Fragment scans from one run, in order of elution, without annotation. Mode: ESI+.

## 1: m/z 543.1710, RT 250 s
409.182	100
427.192	83
445.202	38
407.172	24
410.184	21
411.224	16
428.196	15
446.208	13
408.173	12
463.210	10
443.182	9
527.199	6
425.182	6
121.102	6
491.177	5
389.149	5
509.193	5
301.154	5

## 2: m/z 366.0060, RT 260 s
361.001	100
342.990	64
356.971	29
362.003	19
352.985	11
324.980	11
343.994	9
357.974	8
340.993	6
363.001	6
359.005	5
341.991	4
345.024	3
358.975	3
344.995	3
325.984	2
327.009	2
360.007	2

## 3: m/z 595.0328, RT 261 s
595.031	100
361.001	39
342.991	20
356.970	9
362.004	7
593.035	7
352.990	4
343.991	4
324.981	4
362.999	3
271.059	3
359.005	2
340.997	2
357.967	1
464.288	1
344.997	1
343.171	1
593.352	1

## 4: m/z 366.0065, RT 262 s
361.001	100
342.990	66
356.968	31
362.005	17
343.996	15
324.980	15
352.983	12
357.974	8
363.002	8
359.009	5
340.993	5
325.981	4
344.993	3
271.063	3
345.020	3
358.974	3
234.972	2
353.993	2

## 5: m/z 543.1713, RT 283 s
409.182	100
427.191	31
410.186	24
407.168	23
355.263	14
428.194	12
526.364	9
525.158	9
408.172	7
527.197	6
445.197	6
543.167	6
508.353	5
507.141	4
411.184	4
526.164	4
509.358	4
405.162	3

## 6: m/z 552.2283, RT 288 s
413.236	100
493.193	91
395.226	78
511.202	61
411.200	38
431.250	37
494.198	35
414.241	23
396.228	22
429.206	16
512.206	13
412.198	10
432.251	9
409.180	6
495.201	6
357.277	5
201.165	5
215.179	5

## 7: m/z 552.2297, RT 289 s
413.237	100
395.225	74
493.192	68
511.204	48
411.200	40
431.247	35
494.195	33
414.242	24
512.205	20
396.230	19
393.213	15
429.211	13
412.205	12
495.195	12
432.246	9
147.117	8
509.184	8
215.181	7

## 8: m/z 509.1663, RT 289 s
411.197	100
412.203	31
409.186	27
429.208	15
395.228	11
413.231	10
393.208	10
427.209	9
329.153	7
395.166	6
175.149	6
410.187	6
430.221	5
493.197	5
349.138	5
281.048	5
339.124	5
361.167	5

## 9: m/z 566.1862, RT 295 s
445.203	100
463.217	55
427.191	44
525.158	34
543.173	33
446.208	25
527.195	15
428.198	14
464.216	13
447.241	12
526.165	12
429.235	9
447.206	8
409.179	7
425.204	7
443.206	7
544.175	7
415.200	7

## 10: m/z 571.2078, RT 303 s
447.130	100
448.139	58
571.207	19
446.120	19
449.143	13
283.061	8
388.118	7
504.309	5
430.137	5
402.143	5
195.035	4

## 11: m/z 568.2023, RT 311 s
411.198	100
429.209	45
412.202	27
430.211	15
509.162	14
409.188	14
447.132	11
527.178	9
413.234	7
395.227	7
493.194	6
413.201	6
510.170	6
511.202	6
448.135	6
545.185	6
447.218	5
410.192	5

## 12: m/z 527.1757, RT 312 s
411.198	100
429.208	41
412.199	33
409.183	15
430.209	11
511.206	11
410.199	8
395.227	8
509.165	7
413.237	5
493.195	5
413.204	5
407.174	5
427.209	4
527.176	4
357.278	3
447.220	3
428.218	3

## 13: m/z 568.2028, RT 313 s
411.199	100
429.209	43
412.201	30
509.166	20
430.212	13
527.176	13
409.187	10
413.202	8
510.168	6
545.186	6
410.197	6
511.202	5
447.222	4
493.195	3
427.206	3
529.211	3
335.133	3
528.180	3

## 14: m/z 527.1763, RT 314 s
411.199	100
429.208	32
412.204	26
409.187	16
524.388	11
430.210	11
511.199	9
493.194	8
413.236	7
395.228	7
407.172	6
410.198	6
413.208	5
427.194	4
506.373	4
431.242	4
527.178	4
509.162	4

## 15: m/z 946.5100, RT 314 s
357.280	100
358.283	26
339.269	10
375.289	6
359.286	3
243.211	2
215.183	2
441.374	2
175.149	2
321.256	2
161.130	2
340.272	2
189.164	1
203.178	1
423.353	1
442.379	1
397.280	1
203.141	1

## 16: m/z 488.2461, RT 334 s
429.208	100
411.198	97
409.188	29
430.208	27
412.199	27
447.218	18
431.247	15
427.211	15
395.170	14
309.130	14
428.201	11
395.227	10
413.243	9
407.170	8
393.152	7
414.245	7
363.173	7
410.185	7

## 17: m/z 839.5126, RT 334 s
429.211	100
411.198	82
430.213	35
412.203	23
803.489	18
447.215	15
431.211	13
409.199	10
804.492	10
357.281	10
428.209	9
427.202	7
821.497	7
413.201	5
449.227	5
839.508	5
785.477	4
445.196	4

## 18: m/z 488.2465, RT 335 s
411.198	100
429.208	63
412.202	25
447.217	21
430.212	21
409.186	15
456.344	11
427.205	9
410.194	7
395.168	7
407.169	7
335.146	6
413.236	6
397.177	5
118.090	5
448.220	5
431.252	4
413.208	4

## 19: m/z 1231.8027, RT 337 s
837.495	100
839.508	53
838.501	52
836.486	31
835.482	28
840.508	23
841.515	12
821.501	7
819.488	7
429.212	4
842.507	4
843.503	4
411.204	3
845.493	3
443.195	3
822.494	3
844.478	3
820.481	2

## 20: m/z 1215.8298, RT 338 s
821.521	100
820.513	77
819.509	67
822.526	51
823.533	26
825.527	20
435.249	16
824.529	8
826.527	8
838.532	5
827.530	4
436.251	3
837.499	2
1212.823	2
805.527	2
1213.811	2
1211.780	2
465.252	2

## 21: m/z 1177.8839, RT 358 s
357.280	100
358.283	33
375.290	24
785.593	21
786.596	11
339.269	7
376.293	6
359.286	4
767.582	4
787.600	3
393.300	3
768.585	2
340.272	2
195.139	1
357.816	1

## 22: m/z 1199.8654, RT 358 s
415.282	100
416.286	26
807.574	20
433.293	13
808.577	11
417.289	4
434.296	3
809.580	3
413.267	2
608.419	2
357.279	2
608.919	2

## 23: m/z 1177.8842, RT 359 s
357.279	100
358.283	27
375.290	18
785.592	12
786.596	7
339.269	7
376.293	5
359.286	3
767.582	2
393.300	2
787.600	2
373.274	2
340.272	2
768.585	1
355.264	1
783.578	1

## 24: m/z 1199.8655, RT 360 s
415.282	100
413.266	42
416.286	26
807.573	17
433.293	14
414.270	12
808.577	9
417.288	4
434.297	4
809.578	3
357.278	2
608.418	2
805.556	2
608.920	1
806.557	1

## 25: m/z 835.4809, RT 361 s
445.204	100
446.203	24
463.212	22
835.479	15
443.205	6
447.207	5
464.214	5
465.221	5
357.278	4
444.205	4
429.208	4
425.177	3
427.192	2
411.206	2
448.216	1
833.488	1
461.222	1

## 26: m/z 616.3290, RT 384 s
575.304	100
576.305	42
593.312	42
557.292	18
594.318	14
577.314	12
595.318	9
558.294	8
573.303	7
539.285	5
439.360	5
511.284	5
161.132	4
189.164	4
578.341	4
201.165	4
477.990	4
574.310	4

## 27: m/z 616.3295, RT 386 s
575.303	100
576.307	34
593.313	31
557.291	16
577.339	16
594.315	13
540.005	12
558.298	9
539.279	8
595.345	7
559.330	6
189.163	6
201.165	5
203.178	5
592.315	5
421.348	5
215.182	5
573.308	5

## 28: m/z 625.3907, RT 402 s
622.029	100
623.032	27
540.007	14
558.016	5
477.990	5
625.393	4
393.971	3
455.988	3
475.998	3
541.011	3
413.979	2
415.973	2
351.962	1
331.952	1
287.949	1

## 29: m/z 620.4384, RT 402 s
540.007	100
477.991	38
558.016	30
455.989	21
393.971	20
475.995	19
541.009	13
413.977	12
415.972	12
331.955	11
269.939	7
351.962	6
289.943	6
457.981	6
559.020	5
353.954	5
395.969	4
373.969	4

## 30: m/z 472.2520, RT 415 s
413.212	100
431.225	57
414.218	34
449.237	27
467.244	24
411.200	19
432.230	15
450.235	13
468.250	10
415.216	9
337.167	8
429.216	7
395.173	6
397.250	5
469.248	4
412.216	4
397.180	4
409.194	4

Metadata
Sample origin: Acinonyx jubatus
Acquired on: maXis
Sample: health: unhealthy (liver necrosis syndrome or other condition); material: feces
Dataset: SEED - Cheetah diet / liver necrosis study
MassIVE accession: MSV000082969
